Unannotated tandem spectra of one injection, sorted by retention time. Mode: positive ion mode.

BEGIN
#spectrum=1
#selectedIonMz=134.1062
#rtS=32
Ion m/z | I
--- | ---
86.0954 | 38
87.0986 | 100
88.1018 | 3
132.1009 | 4
134.1050 | 3
END

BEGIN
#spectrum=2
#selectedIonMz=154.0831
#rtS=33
Ion m/z | I
--- | ---
97.0667 | 8
110.0332 | 25
111.0333 | 7
114.0574 | 10
128.0441 | 9
136.0125 | 22
154.0834 | 100
END

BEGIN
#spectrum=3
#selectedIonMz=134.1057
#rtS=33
Ion m/z | I
--- | ---
86.0953 | 33
87.0986 | 100
88.1015 | 3
132.1009 | 2
134.1065 | 8
END

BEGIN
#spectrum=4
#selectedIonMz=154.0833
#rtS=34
Ion m/z | I
--- | ---
110.0326 | 18
110.0581 | 4
136.0161 | 6
136.0407 | 5
138.0419 | 6
154.0837 | 100
END

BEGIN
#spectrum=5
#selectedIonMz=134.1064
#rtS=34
Ion m/z | I
--- | ---
86.0953 | 38
87.0988 | 100
88.1012 | 6
132.1039 | 2
134.1057 | 8
END

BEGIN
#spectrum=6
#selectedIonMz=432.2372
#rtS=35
Ion m/z | I
--- | ---
116.0696 | 17
132.1001 | 10
133.1040 | 9
144.1027 | 11
166.9780 | 9
178.0746 | 14
188.0588 | 14
204.0307 | 17
230.9437 | 9
260.0724 | 9
301.1484 | 11
302.1311 | 12
317.1168 | 19
319.1129 | 15
319.1497 | 100
329.1170 | 9
337.1631 | 56
338.1689 | 19
339.1575 | 18
347.1695 | 11
430.1828 | 19
432.2426 | 22
END

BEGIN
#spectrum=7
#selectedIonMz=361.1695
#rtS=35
Ion m/z | I
--- | ---
86.0954 | 31
87.0545 | 3
132.1004 | 4
133.0592 | 19
158.0446 | 2
185.0542 | 10
202.0831 | 8
203.0692 | 2
213.0513 | 3
229.1175 | 14
230.0762 | 6
231.0599 | 14
247.1296 | 2
248.0394 | 3
248.0869 | 73
249.0900 | 9
343.1660 | 3
344.1461 | 6
345.1511 | 3
359.1384 | 3
359.2117 | 2
361.1721 | 100
END

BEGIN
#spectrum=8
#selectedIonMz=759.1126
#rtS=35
Ion m/z | I
--- | ---
121.0636 | 31
122.0667 | 3
138.0912 | 43
139.0934 | 3
289.9500 | 4
311.9516 | 3
455.9913 | 2
477.9895 | 3
540.0035 | 4
558.0132 | 2
622.0280 | 100
623.0360 | 20
624.0324 | 6
END

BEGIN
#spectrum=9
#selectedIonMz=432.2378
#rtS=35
Ion m/z | I
--- | ---
116.0672 | 10
132.1014 | 19
140.0425 | 7
142.0519 | 10
187.1084 | 10
188.0599 | 9
206.0707 | 18
222.1074 | 7
224.0833 | 13
268.1212 | 9
269.1011 | 8
303.0115 | 10
317.0941 | 10
317.1226 | 8
319.1532 | 100
320.1615 | 13
337.1660 | 53
377.1902 | 10
416.1813 | 9
430.1148 | 9
430.2140 | 10
432.2402 | 18
END

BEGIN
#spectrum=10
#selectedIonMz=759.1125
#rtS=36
Ion m/z | I
--- | ---
121.0637 | 35
122.0655 | 3
138.0911 | 34
139.0941 | 3
245.9327 | 3
475.9899 | 2
477.9892 | 3
494.1395 | 2
540.0033 | 4
558.0129 | 2
622.0275 | 100
623.0322 | 17
624.0342 | 7
END

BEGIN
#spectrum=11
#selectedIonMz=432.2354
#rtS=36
Ion m/z | I
--- | ---
156.0710 | 4
170.0493 | 5
180.1051 | 6
189.0539 | 7
224.0439 | 5
224.0832 | 17
225.0849 | 5
242.0929 | 8
301.1432 | 6
302.1213 | 5
317.1566 | 5
319.1526 | 100
320.1523 | 9
320.2381 | 4
337.1645 | 57
338.1788 | 5
342.1360 | 5
347.1192 | 5
376.1234 | 5
390.1406 | 5
430.1738 | 14
432.2380 | 21
END

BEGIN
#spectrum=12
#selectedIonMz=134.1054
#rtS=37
Ion m/z | I
--- | ---
86.0951 | 43
87.0988 | 100
132.0996 | 5
134.1064 | 6
END

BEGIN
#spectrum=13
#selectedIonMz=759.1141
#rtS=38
Ion m/z | I
--- | ---
121.0647 | 30
138.0902 | 39
139.0921 | 3
540.0043 | 4
622.0295 | 100
623.0333 | 16
624.0353 | 3
END

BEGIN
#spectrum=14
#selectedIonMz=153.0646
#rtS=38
Ion m/z | I
--- | ---
136.0364 | 21
153.0645 | 100
END

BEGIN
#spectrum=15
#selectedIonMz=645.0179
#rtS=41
Ion m/z | I
--- | ---
174.9592 | 25
176.0642 | 89
177.1004 | 27
248.0918 | 32
268.0217 | 35
317.0957 | 28
321.1774 | 32
340.1502 | 41
382.0798 | 27
383.1484 | 29
394.1439 | 26
459.1141 | 25
473.0616 | 24
504.1167 | 28
505.1162 | 25
513.1396 | 38
516.0713 | 33
548.0264 | 24
586.1848 | 25
597.2736 | 25
633.8958 | 28
645.0203 | 100
END

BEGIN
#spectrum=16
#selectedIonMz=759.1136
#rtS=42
Ion m/z | I
--- | ---
121.0638 | 31
122.0681 | 3
138.0904 | 38
139.0948 | 4
477.9921 | 2
540.0067 | 5
558.0167 | 2
622.0292 | 100
623.0311 | 15
END

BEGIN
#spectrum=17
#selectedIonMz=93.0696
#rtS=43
Ion m/z | I
--- | ---
91.0533 | 15
93.0693 | 100
END

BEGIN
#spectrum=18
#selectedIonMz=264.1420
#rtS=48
Ion m/z | I
--- | ---
81.0307 | 5
86.0929 | 5
97.0265 | 4
122.0711 | 4
132.0795 | 7
144.0453 | 9
164.1023 | 6
166.1241 | 5
182.1158 | 19
184.0719 | 6
190.0722 | 6
200.1280 | 31
201.1283 | 17
218.1368 | 14
228.1235 | 38
228.9707 | 6
229.1537 | 7
246.1348 | 100
247.1100 | 8
247.1387 | 7
248.1544 | 5
264.1426 | 25
END

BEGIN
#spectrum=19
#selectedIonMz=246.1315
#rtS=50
Ion m/z | I
--- | ---
74.9725 | 4
84.0792 | 5
84.9226 | 4
86.0947 | 17
87.0999 | 4
98.0630 | 5
102.0522 | 4
122.0986 | 5
126.0523 | 4
129.0529 | 4
130.0876 | 7
132.0984 | 4
143.0440 | 4
174.9011 | 5
182.1178 | 23
182.9772 | 4
183.1228 | 10
190.0743 | 4
200.1282 | 75
201.1294 | 10
228.0892 | 4
246.1339 | 100
END

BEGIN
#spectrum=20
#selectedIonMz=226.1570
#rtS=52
Ion m/z | I
--- | ---
86.0930 | 17
90.0531 | 14
98.0580 | 12
111.0708 | 17
117.9778 | 15
127.0410 | 14
127.0815 | 21
129.0952 | 18
131.0529 | 14
153.0626 | 15
158.9716 | 18
163.0873 | 12
163.9375 | 18
167.0598 | 15
174.9521 | 15
179.0199 | 13
181.1389 | 13
181.9559 | 20
182.0898 | 14
187.0083 | 20
191.1183 | 15
209.1315 | 100
END

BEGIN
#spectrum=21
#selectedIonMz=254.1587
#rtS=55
Ion m/z | I
--- | ---
96.0806 | 7
98.0589 | 14
110.0732 | 8
117.0759 | 5
121.0614 | 10
136.0736 | 6
146.0842 | 6
155.0797 | 6
180.1016 | 9
190.0921 | 7
194.1289 | 13
195.1111 | 100
196.1131 | 15
197.1207 | 8
207.1143 | 5
210.1083 | 10
212.1187 | 9
228.1426 | 15
238.1388 | 11
239.1529 | 6
251.1175 | 5
254.1601 | 64
END

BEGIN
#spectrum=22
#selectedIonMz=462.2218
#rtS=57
Ion m/z | I
--- | ---
133.1083 | 10
141.0632 | 9
147.0771 | 78
189.0853 | 10
199.0693 | 34
217.0794 | 17
231.1274 | 13
246.1442 | 46
247.1485 | 19
253.1199 | 9
271.0776 | 13
288.1514 | 9
298.1385 | 61
299.1279 | 11
333.1696 | 9
339.1641 | 10
350.0776 | 17
409.1910 | 9
437.1392 | 10
444.2064 | 22
460.2312 | 9
462.2226 | 100
END

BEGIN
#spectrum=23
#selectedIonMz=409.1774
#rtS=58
Ion m/z | I
--- | ---
86.0957 | 17
93.0653 | 16
122.0632 | 11
139.0565 | 10
143.0433 | 14
212.1322 | 20
230.1387 | 15
246.0950 | 11
247.1346 | 18
260.0822 | 10
261.1639 | 10
273.1174 | 11
325.1390 | 56
326.1395 | 15
354.1781 | 10
359.2722 | 9
373.1597 | 100
390.2116 | 15
391.1693 | 58
392.1740 | 10
407.2095 | 13
409.1750 | 30
END

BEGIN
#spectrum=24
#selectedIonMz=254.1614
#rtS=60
Ion m/z | I
--- | ---
121.0664 | 3
122.0983 | 4
125.0718 | 14
126.0697 | 3
148.9358 | 3
152.0768 | 5
154.1011 | 4
167.1174 | 13
182.1321 | 4
193.1003 | 4
194.1258 | 3
195.1109 | 56
196.1183 | 14
204.9341 | 4
206.0350 | 3
210.1219 | 4
211.2065 | 4
212.0171 | 3
213.9073 | 3
227.1270 | 4
236.1305 | 4
254.1612 | 100
END

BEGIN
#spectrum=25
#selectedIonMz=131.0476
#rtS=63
Ion m/z | I
--- | ---
84.0363 | 6
86.0948 | 100
95.0483 | 11
102.9697 | 5
103.0523 | 88
104.0566 | 15
131.0507 | 30
END

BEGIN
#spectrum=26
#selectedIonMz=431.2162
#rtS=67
Ion m/z | I
--- | ---
127.0384 | 8
147.0744 | 9
166.0897 | 8
176.0858 | 10
189.0900 | 9
194.0945 | 9
203.0167 | 8
218.0909 | 8
219.0908 | 9
226.1628 | 9
236.1016 | 12
260.8580 | 11
278.0709 | 9
339.0187 | 9
371.0268 | 9
385.0830 | 17
395.1908 | 38
396.1885 | 21
400.1698 | 13
402.0615 | 11
413.1967 | 25
431.2117 | 100
END

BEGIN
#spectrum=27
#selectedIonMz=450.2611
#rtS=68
Ion m/z | I
--- | ---
140.0180 | 8
153.0390 | 6
175.1181 | 17
194.1158 | 6
200.0830 | 6
230.1376 | 16
248.1478 | 11
254.1729 | 8
257.1571 | 7
288.2061 | 15
289.0841 | 8
301.1999 | 7
334.2372 | 6
339.0475 | 12
368.1856 | 8
370.1169 | 8
379.2029 | 12
413.1780 | 13
414.2486 | 6
432.2642 | 7
442.9880 | 6
450.2593 | 100
END

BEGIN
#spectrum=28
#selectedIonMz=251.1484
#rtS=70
Ion m/z | I
--- | ---
110.0694 | 38
132.0982 | 9
138.0743 | 6
140.9193 | 8
143.0745 | 8
143.9931 | 7
156.0712 | 6
165.0162 | 9
178.0498 | 9
178.1345 | 24
194.0460 | 8
194.1204 | 6
195.1107 | 6
201.0463 | 9
204.0343 | 11
220.0508 | 7
222.0463 | 28
223.1695 | 7
231.1110 | 7
234.1255 | 16
240.0546 | 33
251.1501 | 100
END

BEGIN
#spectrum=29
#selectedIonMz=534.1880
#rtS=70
Ion m/z | I
--- | ---
121.0814 | 8
166.0872 | 17
194.1069 | 7
212.1392 | 10
219.1159 | 8
222.0447 | 17
223.0448 | 13
229.1436 | 8
240.0554 | 14
240.9975 | 7
313.0678 | 7
369.1111 | 100
370.1068 | 29
387.0014 | 8
387.1176 | 22
388.1217 | 12
388.3866 | 10
391.0986 | 9
408.1625 | 7
453.1908 | 10
501.2263 | 7
518.2382 | 15
END

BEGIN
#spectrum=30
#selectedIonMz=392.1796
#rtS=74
Ion m/z | I
--- | ---
116.0719 | 7
120.0794 | 29
131.0441 | 6
148.0632 | 9
166.0873 | 100
167.0886 | 15
173.1234 | 14
186.0155 | 7
187.1006 | 8
209.0331 | 8
209.0899 | 16
215.1208 | 7
227.1031 | 46
228.1031 | 9
228.1720 | 11
237.9295 | 6
244.0232 | 7
318.0458 | 8
332.0325 | 9
349.2303 | 7
359.1940 | 9
372.1809 | 9
END

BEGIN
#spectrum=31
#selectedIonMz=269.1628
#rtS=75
Ion m/z | I
--- | ---
93.0436 | 8
110.0695 | 82
111.9280 | 5
120.0766 | 16
121.0652 | 10
153.0377 | 5
166.0750 | 10
181.1056 | 6
189.1059 | 7
202.0421 | 9
213.1648 | 7
223.1548 | 14
230.0284 | 9
233.0591 | 7
234.1319 | 11
240.0678 | 8
252.1270 | 10
269.1596 | 100
END

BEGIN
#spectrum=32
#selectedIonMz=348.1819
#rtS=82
Ion m/z | I
--- | ---
86.0951 | 76
102.0541 | 8
120.0625 | 8
140.0706 | 6
144.0661 | 17
173.0804 | 6
189.0879 | 10
200.0543 | 10
217.0800 | 38
218.0820 | 7
218.1618 | 8
229.1184 | 38
231.0587 | 6
235.0910 | 100
236.0857 | 8
236.1088 | 6
237.0936 | 7
271.0795 | 7
328.0935 | 6
328.1690 | 7
330.1661 | 20
331.1670 | 10
END

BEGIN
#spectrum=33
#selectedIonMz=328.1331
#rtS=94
Ion m/z | I
--- | ---
87.0368 | 6
129.0713 | 5
132.0805 | 9
139.0049 | 5
161.0619 | 11
163.0070 | 5
166.0846 | 9
178.0808 | 5
182.1020 | 8
187.0829 | 5
218.0392 | 5
228.1011 | 7
264.0863 | 5
264.1254 | 28
265.1287 | 5
281.1467 | 5
291.9980 | 5
308.1600 | 5
309.0342 | 6
310.1258 | 100
311.1309 | 18
326.1367 | 5
END

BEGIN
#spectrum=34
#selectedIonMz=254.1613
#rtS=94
Ion m/z | I
--- | ---
79.9762 | 5
116.0673 | 6
125.0711 | 7
128.9640 | 4
129.1059 | 4
139.0556 | 5
154.0755 | 4
167.1177 | 14
168.1234 | 3
169.1386 | 3
180.9736 | 3
185.1509 | 4
189.0406 | 4
194.1250 | 4
194.1413 | 4
195.1111 | 99
196.1145 | 9
203.0368 | 4
210.0464 | 4
212.1339 | 9
237.1380 | 9
254.1617 | 100
END

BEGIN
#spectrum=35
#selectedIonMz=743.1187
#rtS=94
Ion m/z | I
--- | ---
122.0935 | 73
162.9564 | 8
187.0380 | 8
214.9911 | 6
256.0624 | 8
285.9569 | 6
300.8545 | 6
312.0523 | 6
312.1211 | 7
317.0903 | 6
328.1296 | 8
332.9426 | 6
415.9759 | 7
455.9834 | 9
502.0372 | 6
558.1072 | 7
606.8275 | 7
622.0326 | 100
637.9504 | 8
644.0327 | 9
645.0497 | 10
705.9742 | 12
END

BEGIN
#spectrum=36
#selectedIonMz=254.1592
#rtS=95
Ion m/z | I
--- | ---
84.0777 | 1
125.0712 | 3
132.0595 | 2
140.0146 | 1
167.1170 | 5
170.0499 | 3
180.0984 | 2
182.0250 | 1
183.0456 | 2
183.1333 | 1
194.1238 | 1
195.1124 | 41
195.9680 | 1
196.1161 | 12
197.1265 | 3
212.9028 | 1
220.1179 | 1
224.1013 | 2
235.1142 | 2
236.9535 | 2
237.1342 | 3
254.1610 | 100
END

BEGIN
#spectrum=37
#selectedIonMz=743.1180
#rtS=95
Ion m/z | I
--- | ---
122.0942 | 44
126.0512 | 9
153.0506 | 7
227.0739 | 8
227.9819 | 8
228.9117 | 7
243.9422 | 7
245.9371 | 7
247.7374 | 11
291.9888 | 7
338.1012 | 7
350.6880 | 8
413.1255 | 7
428.0216 | 7
475.9940 | 15
518.0307 | 9
540.0051 | 14
596.9738 | 10
606.1155 | 11
622.0267 | 100
623.0316 | 16
654.1692 | 7
END

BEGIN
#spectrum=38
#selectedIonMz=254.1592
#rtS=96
Ion m/z | I
--- | ---
121.0650 | 2
125.0675 | 5
135.0237 | 2
167.1161 | 15
177.0495 | 2
182.1079 | 2
194.1046 | 2
194.1274 | 2
195.0744 | 2
195.1131 | 65
196.1170 | 4
205.0680 | 2
209.1312 | 2
213.1199 | 3
214.0643 | 2
227.1181 | 3
232.0287 | 2
233.0779 | 2
237.1349 | 3
237.1835 | 2
243.1394 | 2
254.1599 | 100
END

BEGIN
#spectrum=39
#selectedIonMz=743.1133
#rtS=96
Ion m/z | I
--- | ---
105.0689 | 19
122.0971 | 35
123.0951 | 15
132.0129 | 11
199.0443 | 11
250.9154 | 9
253.1154 | 9
316.1143 | 10
369.1567 | 11
377.2090 | 8
390.1136 | 11
435.9776 | 10
454.1392 | 8
475.9944 | 11
498.1531 | 9
558.0084 | 10
602.0217 | 13
621.2338 | 13
621.9490 | 11
622.0287 | 100
623.0326 | 35
623.0762 | 11
END

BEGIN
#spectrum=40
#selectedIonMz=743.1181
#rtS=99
Ion m/z | I
--- | ---
105.0669 | 4
122.0957 | 35
123.1000 | 7
212.9237 | 3
285.8823 | 2
315.9980 | 3
329.9535 | 2
331.9555 | 4
349.9573 | 2
373.9464 | 2
375.1371 | 4
413.9732 | 3
455.9899 | 2
479.9980 | 2
504.1410 | 3
511.1258 | 2
517.8536 | 3
614.6660 | 2
622.0288 | 100
623.0355 | 14
624.0391 | 3
720.1196 | 2
END

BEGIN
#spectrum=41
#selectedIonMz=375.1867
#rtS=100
Ion m/z | I
--- | ---
84.0411 | 7
118.0865 | 7
130.0505 | 19
147.0757 | 100
148.0775 | 6
149.0790 | 7
155.1173 | 5
171.0802 | 4
183.1148 | 4
189.1253 | 7
201.1206 | 26
215.1338 | 11
229.1156 | 19
230.1414 | 8
242.1060 | 6
260.1217 | 5
260.1602 | 6
263.0856 | 5
320.2128 | 5
357.1701 | 9
359.1927 | 8
375.1885 | 51
END

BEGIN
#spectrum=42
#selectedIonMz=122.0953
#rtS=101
Ion m/z | I
--- | ---
79.0525 | 3
103.0572 | 7
104.9295 | 5
105.0492 | 4
105.0697 | 100
106.0508 | 5
106.0734 | 11
122.0941 | 23
END

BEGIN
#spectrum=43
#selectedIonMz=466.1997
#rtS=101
Ion m/z | I
--- | ---
143.1154 | 17
144.1147 | 10
183.0780 | 10
221.1286 | 62
222.1325 | 16
224.1676 | 11
239.0772 | 11
249.1338 | 16
251.1446 | 22
269.1515 | 24
279.1336 | 17
296.1312 | 16
304.1501 | 38
318.1394 | 11
382.1656 | 100
412.1678 | 19
413.1750 | 10
428.1818 | 11
430.1849 | 11
431.1893 | 11
448.1923 | 16
463.2095 | 14
END

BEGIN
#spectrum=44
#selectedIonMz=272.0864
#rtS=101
Ion m/z | I
--- | ---
120.0107 | 2
140.0156 | 100
141.0188 | 8
142.0132 | 5
149.0062 | 3
166.0296 | 14
167.0133 | 3
182.0252 | 64
183.0272 | 6
190.0352 | 3
208.0425 | 31
209.0427 | 3
225.0666 | 13
254.0482 | 15
255.0529 | 2
END

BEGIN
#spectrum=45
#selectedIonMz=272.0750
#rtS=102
Ion m/z | I
--- | ---
122.0964 | 4
140.0151 | 100
141.0193 | 10
142.0130 | 2
166.0338 | 10
182.0267 | 50
183.0278 | 7
208.0418 | 35
225.0693 | 14
254.0474 | 11
272.0753 | 6
END

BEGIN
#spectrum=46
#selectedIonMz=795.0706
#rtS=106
Ion m/z | I
--- | ---
174.0493 | 14
176.1264 | 6
192.0655 | 8
195.0208 | 6
261.1042 | 6
293.0548 | 11
345.0533 | 9
369.9737 | 8
370.0490 | 8
408.8984 | 6
436.1214 | 6
488.0238 | 6
489.1978 | 6
538.0892 | 6
544.0266 | 8
552.0463 | 6
583.1051 | 6
621.7969 | 9
644.0054 | 100
645.0110 | 26
645.7758 | 7
646.9304 | 6
END

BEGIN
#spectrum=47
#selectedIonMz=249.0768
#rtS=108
Ion m/z | I
--- | ---
84.0409 | 77
118.0878 | 69
127.0361 | 69
132.1019 | 31
133.0812 | 60
134.0537 | 56
152.0377 | 42
163.1290 | 69
170.9579 | 46
175.9918 | 35
177.9664 | 38
185.9579 | 46
189.0214 | 33
202.1237 | 100
216.0914 | 42
222.0064 | 42
239.0412 | 40
245.1082 | 56
END

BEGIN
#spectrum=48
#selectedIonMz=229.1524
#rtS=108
Ion m/z | I
--- | ---
84.0427 | 7
85.0484 | 11
116.0736 | 13
117.0751 | 8
118.0704 | 10
146.9586 | 8
152.0701 | 7
159.0701 | 8
168.0484 | 7
181.1051 | 9
182.1000 | 16
183.1446 | 6
186.9563 | 8
193.0850 | 8
210.0942 | 25
211.1193 | 14
211.1758 | 7
213.0611 | 5
219.1090 | 14
224.0750 | 5
227.0890 | 8
229.1546 | 100
END

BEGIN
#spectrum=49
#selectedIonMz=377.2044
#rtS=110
Ion m/z | I
--- | ---
116.0679 | 17
118.0839 | 29
143.1165 | 17
147.0770 | 82
152.0708 | 22
161.0884 | 49
171.0743 | 44
173.0899 | 15
187.1431 | 42
189.0819 | 23
189.1222 | 88
209.0924 | 18
215.1391 | 85
216.1448 | 25
221.1162 | 18
227.1051 | 78
242.1141 | 62
243.1111 | 22
259.0795 | 15
260.1215 | 71
375.1881 | 37
377.2001 | 100
END

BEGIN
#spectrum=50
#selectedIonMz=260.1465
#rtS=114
Ion m/z | I
--- | ---
84.0428 | 6
84.0786 | 6
99.0638 | 3
102.0538 | 12
126.0538 | 4
128.0690 | 17
129.0951 | 5
132.0978 | 9
136.1115 | 3
143.1180 | 6
152.1068 | 4
154.0912 | 3
157.0685 | 4
196.1354 | 4
197.1232 | 4
214.1422 | 100
215.1427 | 10
216.1491 | 4
237.1230 | 5
242.1508 | 5
243.1322 | 18
260.1490 | 69
END

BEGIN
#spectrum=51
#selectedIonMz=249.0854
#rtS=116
Ion m/z | I
--- | ---
102.0473 | 8
134.0602 | 13
165.9715 | 5
190.0571 | 10
208.0051 | 5
208.0334 | 7
217.2441 | 5
222.2125 | 10
226.0031 | 7
231.1335 | 4
234.1523 | 5
249.0832 | 100
END

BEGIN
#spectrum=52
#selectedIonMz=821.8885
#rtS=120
Ion m/z | I
--- | ---
175.0258 | 20
301.9299 | 34
374.9833 | 91
375.9821 | 18
399.1645 | 16
431.0061 | 16
449.0213 | 41
484.8662 | 15
500.8751 | 37
501.8872 | 18
528.8766 | 32
542.8879 | 21
575.9279 | 44
602.9099 | 30
626.7734 | 23
627.7735 | 16
639.7661 | 17
652.9593 | 22
656.7846 | 32
803.8815 | 96
804.8741 | 42
821.8860 | 100
END

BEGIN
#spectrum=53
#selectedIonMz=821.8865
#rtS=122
Ion m/z | I
--- | ---
301.9297 | 18
315.9432 | 9
339.9476 | 9
374.9837 | 38
375.9850 | 9
449.0189 | 32
451.8272 | 10
469.8412 | 11
500.8788 | 53
528.8708 | 21
542.8907 | 19
560.9007 | 20
575.9272 | 12
602.9170 | 23
626.7785 | 28
656.7849 | 12
670.7985 | 13
730.8223 | 19
779.8768 | 15
803.8779 | 100
804.8864 | 22
821.8892 | 89
END

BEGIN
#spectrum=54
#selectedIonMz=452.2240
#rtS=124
Ion m/z | I
--- | ---
86.0934 | 13
204.0846 | 19
212.1273 | 11
251.1389 | 29
252.1466 | 11
261.1201 | 21
279.1317 | 15
281.1496 | 23
290.1736 | 8
291.1108 | 9
299.1608 | 38
300.1582 | 9
317.1663 | 12
345.1674 | 16
350.1665 | 12
368.1247 | 8
368.1810 | 100
369.1861 | 12
398.1879 | 51
416.2066 | 19
434.2144 | 40
452.2228 | 66
END

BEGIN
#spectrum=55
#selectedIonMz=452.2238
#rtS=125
Ion m/z | I
--- | ---
138.0533 | 10
173.1238 | 8
194.1152 | 8
201.1192 | 8
204.0853 | 18
212.1296 | 8
251.1395 | 31
252.1432 | 7
261.1250 | 10
279.1356 | 10
281.1528 | 16
299.1588 | 16
309.1468 | 14
317.1665 | 9
327.1528 | 11
345.1643 | 14
368.1807 | 100
369.1840 | 10
398.1938 | 55
416.2005 | 22
434.2135 | 49
452.2243 | 38
END

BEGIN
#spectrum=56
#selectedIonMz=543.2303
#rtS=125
Ion m/z | I
--- | ---
156.0782 | 21
186.0900 | 21
198.0925 | 22
219.1297 | 27
226.0910 | 25
230.1130 | 20
243.1146 | 51
255.1122 | 21
264.1227 | 43
297.1443 | 39
351.1800 | 26
381.1747 | 29
385.1545 | 20
402.1638 | 24
456.2088 | 24
459.1886 | 100
489.1938 | 69
490.1978 | 29
507.2097 | 38
508.2102 | 22
525.2248 | 74
543.2318 | 98
END

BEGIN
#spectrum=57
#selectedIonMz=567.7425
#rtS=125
Ion m/z | I
--- | ---
121.0259 | 12
126.0532 | 35
138.0534 | 20
144.0632 | 14
151.0372 | 18
167.0355 | 25
171.0763 | 15
189.0882 | 12
197.0439 | 25
204.0858 | 23
215.0619 | 12
232.0852 | 15
270.1445 | 12
274.0913 | 100
292.1006 | 82
359.1932 | 14
366.1369 | 48
376.1655 | 17
399.1541 | 12
478.2512 | 53
479.2524 | 24
534.2235 | 12
END

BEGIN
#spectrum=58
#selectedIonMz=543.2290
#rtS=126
Ion m/z | I
--- | ---
120.0788 | 25
198.0923 | 36
217.0799 | 19
228.0981 | 16
230.1245 | 16
243.1148 | 39
264.1220 | 43
267.1329 | 15
276.1383 | 15
291.1302 | 15
297.1429 | 27
326.1429 | 28
351.1721 | 26
459.1863 | 100
460.1881 | 19
471.1816 | 20
489.1964 | 75
490.2012 | 26
507.2082 | 71
525.2183 | 47
526.2247 | 21
543.2263 | 83
END

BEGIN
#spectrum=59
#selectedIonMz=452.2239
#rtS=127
Ion m/z | I
--- | ---
173.1263 | 11
186.0780 | 8
201.1216 | 7
204.0847 | 19
212.1297 | 8
231.0983 | 8
251.1383 | 31
261.1243 | 12
279.1324 | 10
281.1476 | 21
299.1588 | 15
309.1509 | 12
317.1695 | 9
345.1632 | 9
368.1804 | 100
369.1801 | 16
398.1914 | 44
399.1996 | 12
416.1987 | 12
434.2135 | 42
435.2147 | 9
452.2260 | 28
END

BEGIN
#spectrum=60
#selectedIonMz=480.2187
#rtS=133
Ion m/z | I
--- | ---
86.0950 | 10
164.1061 | 13
194.1161 | 7
196.1310 | 9
212.1280 | 18
230.1380 | 41
248.1497 | 7
279.1349 | 13
283.0924 | 13
307.1277 | 10
318.1668 | 10
327.1521 | 7
396.1756 | 100
397.1780 | 19
408.1771 | 24
426.1879 | 37
427.1898 | 6
444.1997 | 34
445.1964 | 5
462.2078 | 53
463.2113 | 9
480.2191 | 57
END

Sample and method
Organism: Homo sapiens
Instrument: maXis
Study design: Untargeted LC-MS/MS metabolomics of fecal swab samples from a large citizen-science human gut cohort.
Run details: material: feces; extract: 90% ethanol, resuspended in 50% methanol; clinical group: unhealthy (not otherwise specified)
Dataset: AmericanGut3K dataset
Keywords: Fecal
